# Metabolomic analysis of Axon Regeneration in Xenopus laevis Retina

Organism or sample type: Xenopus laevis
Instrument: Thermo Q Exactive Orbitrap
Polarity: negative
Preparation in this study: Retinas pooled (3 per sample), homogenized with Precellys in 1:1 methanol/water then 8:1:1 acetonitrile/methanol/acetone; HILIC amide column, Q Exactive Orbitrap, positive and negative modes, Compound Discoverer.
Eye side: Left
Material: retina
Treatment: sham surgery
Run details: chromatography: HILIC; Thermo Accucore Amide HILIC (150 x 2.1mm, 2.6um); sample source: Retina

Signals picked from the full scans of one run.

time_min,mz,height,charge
0.64,258.916,1.2e4,-
0.64,188.932,1.2e4,-
0.64,200.119,1.2e4,-
0.64,173.084,1.2e4,-
0.64,196.946,1.2e4,-
0.64,227.794,1.2e4,-
0.64,185.865,1.1e4,-
0.64,384.936,1.1e4,-
0.64,234.761,1.0e4,-
0.64,381.160,1.0e4,-
0.64,257.819,1.0e4,-
0.64,144.894,1.0e4,-
0.64,332.922,9.5e3,-
0.64,128.877,9.3e3,-
0.64,255.822,9.2e3,-
0.64,231.931,9.2e3,-
0.64,138.005,9.0e3,-
0.64,193.815,9.0e3,-
0.64,325.833,8.9e3,-
0.64,159.878,8.8e3,-
0.64,197.889,8.7e3,-
0.64,145.941,8.7e3,-
0.64,169.873,8.5e3,-
0.64,216.877,7.8e3,-
0.64,141.867,7.7e3,-
0.64,186.001,7.5e3,-
0.64,335.862,7.5e3,-
0.64,256.050,7.4e3,-
0.64,174.864,6.8e3,-
0.64,171.870,6.8e3,-
0.64,318.798,6.6e3,-
0.64,161.875,6.4e3,-
0.64,308.769,6.1e3,-
0.64,306.772,6.0e3,-
0.64,178.904,5.8e3,-
0.64,125.899,5.5e3,-
0.64,238.932,5.3e3,-
0.64,298.943,5.2e3,-
0.64,156.056,5.2e3,-
0.64,338.859,5.0e3,-
0.64,386.075,5.0e3,-
0.64,196.811,4.9e3,-
0.64,159.844,4.1e3,-
0.64,263.115,4.1e3,-
0.64,240.855,4.1e3,-
0.64,326.903,4.1e3,-
0.64,197.963,3.9e3,-
0.64,119.946,3.8e3,-
0.64,328.827,3.8e3,-
0.64,135.912,3.7e3,-
0.64,255.770,3.7e3,-
0.64,232.109,3.7e3,-
0.64,386.841,3.6e3,-
0.64,105.959,3.6e3,-
0.64,306.919,3.3e3,-
0.64,144.942,3.2e3,-
0.64,400.909,3.1e3,-
0.64,124.954,3.0e3,-
0.64,265.851,2.9e3,-
0.64,259.816,2.9e3,-
0.64,260.141,2.9e3,-
0.64,520.910,2.8e3,-
0.64,328.128,2.8e3,-
0.64,118.004,2.7e3,-
0.64,374.907,2.7e3,-
0.64,125.898,2.6e3,-
0.64,210.884,2.5e3,-
0.64,280.908,2.5e3,-
0.64,334.864,2.5e3,-
0.64,159.886,2.3e3,-
0.64,376.813,2.2e3,-
0.64,183.848,2.1e3,-
0.64,314.112,2.0e3,-
0.64,265.951,1.9e3,-
0.64,196.892,1.8e3,-
0.64,441.355,1.7e3,-
0.66,152.925,5.7e3,-
0.66,211.065,3.8e3,-
0.66,102.901,1.7e3,-
0.66,91.876,1.4e3,-
0.67,167.836,1.2e4,-
0.73,157.872,3.5e4,-
0.73,248.960,3.4e4,-
0.73,128.958,3.1e4,-
0.73,189.931,2.5e4,-
0.73,316.948,1.9e4,-
0.73,157.870,1.9e4,-
0.73,159.868,1.6e4,-
0.73,307.961,1.5e4,-
0.73,129.975,1.3e4,-
0.73,214.880,1.0e4,-
0.73,264.935,1.0e4,-
0.73,200.119,9.9e3,-
0.73,384.935,9.8e3,-
0.73,325.184,9.4e3,-
0.73,196.946,9.3e3,-
0.73,138.005,4.5e3,-
0.73,244.807,4.5e3,-
0.76,177.865,8.7e3,-
0.76,258.985,4.6e3,-
0.78,158.846,2.9e4,-
0.78,138.859,2.1e4,-
0.78,107.993,2.0e4,-
0.78,144.991,9.8e3,-
0.78,257.819,8.4e3,-
0.78,185.865,7.5e3,-
0.78,227.793,6.1e3,-
0.78,82.953,5.6e3,-
0.78,105.959,3.9e3,-
0.78,87.002,3.7e3,-
0.78,253.773,3.1e3,-
0.78,259.001,1.7e3,-
0.78,115.003,1.6e3,-
0.80,178.880,7.8e3,-
0.80,255.822,7.4e3,-
0.85,180.972,3.1e4,-
0.85,137.008,2.5e4,-
0.85,138.859,2.4e4,-
0.85,232.764,2.3e4,-
0.85,230.766,2.0e4,-
0.85,209.833,1.7e4,-
0.85,336.859,1.6e4,-
0.85,128.877,1.4e4,-
0.85,193.815,1.4e4,-
0.85,235.926,1.1e4,-
0.85,180.878,9.4e3,-
0.85,316.801,8.4e3,-
0.85,192.928,8.1e3,-
0.85,198.808,7.0e3,-
0.85,236.758,5.8e3,-
0.85,183.848,5.7e3,-
0.85,490.072,3.2e3,-
0.85,298.741,2.8e3,-
0.85,300.738,2.6e3,-
0.85,218.817,2.5e3,-
0.85,122.893,2.2e3,-
0.85,324.835,1.8e3,-
0.85,326.903,1.6e3,-
0.87,126.880,2.6e4,-
0.87,146.938,2.6e4,-
0.87,163.839,2.0e4,-
0.87,234.761,1.3e4,-
0.87,174.864,1.1e4,-
0.87,258.916,1.0e4,-
0.87,326.830,1.0e4,1
0.87,335.862,8.2e3,-
0.87,231.931,7.8e3,-
0.87,168.875,7.0e3,-
0.87,789.356,2.5e3,-
0.87,130.874,2.0e3,-
0.87,157.862,1.8e3,-
0.88,158.846,3.7e4,-
0.88,135.970,1.2e4,-
0.90,187.041,2.0e4,-
0.92,339.200,4.4e3,-
0.99,187.860,4.1e4,-
0.99,421.227,4.0e4,1
0.99,189.931,3.9e4,-
0.99,126.880,2.9e4,-
0.99,128.958,2.6e4,-
0.99,265.148,2.6e4,1
0.99,182.896,2.1e4,-
0.99,325.184,2.0e4,1
0.99,336.859,2.0e4,-
0.99,193.815,1.9e4,-
0.99,231.931,1.8e4,-
0.99,226.801,1.8e4,-
0.99,311.169,1.6e4,1
0.99,126.904,1.4e4,-
0.99,335.862,1.2e4,-
0.99,188.932,1.1e4,-
0.99,186.001,1.1e4,-
0.99,157.870,1.0e4,-
0.99,186.045,9.8e3,-
0.99,325.833,9.0e3,-
0.99,188.986,8.1e3,-
0.99,159.869,7.9e3,-
0.99,162.835,7.8e3,-
0.99,192.928,7.7e3,-
0.99,316.801,7.5e3,-
0.99,297.153,7.2e3,-
0.99,206.012,6.4e3,-
0.99,224.971,6.2e3,-
0.99,339.200,5.9e3,-
0.99,124.006,5.4e3,-
0.99,488.075,5.3e3,-
0.99,122.975,5.1e3,-
0.99,315.804,4.7e3,-
0.99,217.865,4.7e3,-
0.99,215.073,3.4e3,-
0.99,160.006,2.7e3,-
0.99,87.710,2.6e3,-
0.99,130.957,2.3e3,-
0.99,245.947,2.3e3,-
0.99,260.932,1.5e3,-
1.01,166.832,3.7e4,-
1.01,146.938,3.3e4,-
1.01,68.994,2.8e4,-
1.01,157.871,2.5e4,-
1.01,128.877,1.8e4,-
1.01,258.916,1.7e4,-
1.01,139.001,1.4e4,-
1.01,326.830,1.3e4,-
1.01,168.875,1.1e4,-
1.01,182.996,6.1e3,-
1.01,252.778,3.7e3,-
1.01,208.985,3.1e3,-
1.01,201.057,3.0e3,-
1.01,133.991,2.0e3,-
1.01,173.084,1.7e3,-
1.01,116.927,1.5e3,-
1.04,87.707,1.8e3,-
1.06,189.931,3.6e4,-
1.06,137.008,3.0e4,-
1.06,157.870,1.6e4,-
1.06,342.119,1.3e4,1
1.06,181.899,7.9e3,-
1.06,145.941,6.9e3,-
1.06,318.798,5.5e3,-
1.06,124.006,4.6e3,-
1.06,257.919,4.5e3,-
1.06,152.925,4.0e3,-
1.06,168.835,3.2e3,-
1.06,333.094,3.2e3,-
1.06,144.942,3.1e3,-
1.06,316.739,3.0e3,-
1.06,326.903,2.8e3,-
1.06,135.912,2.8e3,-
1.06,126.935,2.6e3,-
1.06,274.890,2.2e3,-
1.06,789.370,2.0e3,-
1.06,179.841,1.8e3,-
1.06,158.978,1.8e3,-
1.09,82.953,8.5e3,-
1.09,192.928,6.6e3,-
1.09,178.904,4.2e3,-
1.09,225.897,3.7e3,-
1.09,267.953,3.6e3,-
1.09,789.386,2.6e3,-
1.09,172.910,2.3e3,-
1.09,306.919,2.0e3,-
1.09,388.253,1.9e3,-
1.09,172.940,1.7e3,-
1.09,228.994,1.6e3,-
1.11,180.972,3.6e4,1
1.11,189.857,3.1e4,-
1.11,107.993,2.4e4,-
1.11,193.815,1.7e4,-
1.11,332.091,1.7e4,-
1.11,102.956,1.4e4,-
1.11,171.870,1.1e4,-
1.11,164.004,1.0e4,-
1.11,209.068,7.8e3,-
1.11,228.798,7.0e3,-
1.11,84.950,7.0e3,-
1.11,170.832,4.6e3,-
1.11,104.953,4.5e3,-
1.11,105.959,4.3e3,-
1.11,206.789,3.9e3,-
1.11,334.088,3.5e3,-
1.11,249.942,2.9e3,-
1.11,192.932,2.5e3,-
1.11,327.254,2.4e3,-
1.11,265.951,2.0e3,-
1.11,468.897,2.0e3,-
1.11,434.237,1.9e3,-
1.11,148.952,1.7e3,-
1.11,171.873,1.5e3,-
1.13,91.876,1.4e3,-
1.16,159.993,7.4e3,-
1.16,87.711,2.1e3,-
1.18,98.906,3.6e3,-
1.18,112.996,1.4e3,-
1.20,186.001,1.9e4,-
1.21,189.931,2.3e4,-
1.21,112.987,9.9e3,-
1.21,185.845,9.5e3,-
1.21,176.817,7.2e3,-
1.21,215.868,6.8e3,-
1.21,248.887,6.8e3,-
1.21,200.119,4.6e3,-
1.21,170.943,4.1e3,-
1.21,256.049,4.0e3,-
1.21,306.772,3.5e3,-
1.21,250.884,2.7e3,-
1.21,125.899,2.4e3,-
1.21,164.831,2.3e3,-
1.21,112.988,2.3e3,-
1.21,227.793,2.2e3,-
1.21,166.004,2.0e3,-
1.21,87.711,1.6e3,-
1.21,112.952,1.5e3,-
1.21,492.069,1.5e3,-
1.21,258.047,1.5e3,-
1.23,137.008,4.1e4,-
1.23,218.093,3.9e4,1
1.23,128.958,3.3e4,-
1.23,68.994,3.1e4,-
1.23,248.960,2.7e4,-
1.23,138.859,2.3e4,-
1.23,209.833,2.2e4,-
1.23,210.061,2.1e4,-
1.23,82.953,2.0e4,-
1.23,185.865,1.8e4,-
1.23,139.001,1.6e4,-
1.23,110.975,1.6e4,-
1.23,257.819,1.5e4,-
1.23,235.926,1.5e4,-
1.23,159.869,1.3e4,-
1.23,316.948,1.2e4,-
1.23,169.873,1.2e4,-
1.23,129.975,1.2e4,-
1.23,128.877,1.1e4,-
1.23,232.764,1.1e4,-
1.23,179.902,1.0e4,-
1.23,230.766,1.0e4,-
1.23,226.978,1.0e4,-
1.23,196.946,9.8e3,-
1.23,142.896,9.7e3,-
1.23,178.815,8.4e3,-
1.23,264.935,8.0e3,-
1.23,234.761,7.6e3,-
1.23,159.844,6.7e3,-
1.23,192.928,6.0e3,-
1.23,238.858,4.6e3,-
1.23,204.791,4.6e3,-
1.23,138.005,4.6e3,-
1.23,108.934,4.2e3,-
1.23,161.849,3.7e3,-
1.23,328.128,3.6e3,-
1.23,118.930,3.4e3,-
1.23,117.018,3.3e3,-
1.23,247.890,2.8e3,-
1.23,326.904,2.8e3,-
1.23,452.923,2.8e3,-
1.23,400.909,2.6e3,-
1.23,111.978,2.6e3,-
1.23,300.738,2.6e3,-
1.23,210.884,2.5e3,-
1.23,236.096,2.4e3,-
1.23,240.855,2.4e3,-
1.23,182.899,2.2e3,-
1.23,198.040,2.0e3,-
1.23,125.872,2.0e3,-
1.23,222.080,1.9e3,-
1.23,212.882,1.9e3,-
1.23,87.711,1.8e3,-
1.23,307.773,1.7e3,-
1.23,127.869,1.5e3,-
1.23,100.904,1.5e3,-
1.23,187.894,1.4e3,-
1.25,193.815,3.2e4,-
1.25,115.003,5.5e3,-
1.25,259.816,4.9e3,-
1.25,197.963,4.9e3,-
1.25,332.922,4.4e3,-
1.25,203.844,4.1e3,-
1.25,307.961,3.8e3,-
1.25,157.862,3.7e3,-
1.25,298.943,3.2e3,-
1.25,300.097,3.2e3,-
1.25,789.419,3.1e3,-
1.25,163.846,2.9e3,-
1.25,195.805,2.8e3,-
1.25,359.110,2.6e3,-
1.25,171.831,2.4e3,-
1.25,208.786,2.3e3,-
1.25,177.844,1.6e3,-
1.25,187.872,1.5e3,-
1.25,280.909,1.5e3,-
1.27,186.103,4.9e3,-
1.27,130.957,3.1e3,-
1.27,89.023,2.4e3,-
1.27,211.830,2.1e3,-
1.27,87.713,1.9e3,-
1.27,92.927,1.9e3,-
1.28,180.989,1.6e3,-
1.30,139.872,1.4e3,-
1.32,197.889,2.5e4,-
1.32,186.001,2.1e4,-
1.32,146.965,1.9e4,-
1.32,210.867,7.5e3,-
1.32,199.886,7.1e3,-
1.32,206.921,6.1e3,-
1.32,214.135,5.2e3,-
1.32,277.131,5.2e3,-
1.32,305.963,4.4e3,-
1.32,145.949,3.3e3,-
1.32,232.858,3.3e3,-
1.32,195.805,3.1e3,-
1.32,275.906,2.9e3,-
1.32,263.115,2.9e3,-
1.32,118.013,2.8e3,-
1.32,195.894,2.7e3,-
1.32,265.877,2.4e3,-
1.32,132.870,2.4e3,-
1.32,121.943,2.4e3,-
1.32,234.856,2.4e3,-
1.32,253.773,2.4e3,-
1.32,154.923,2.1e3,-
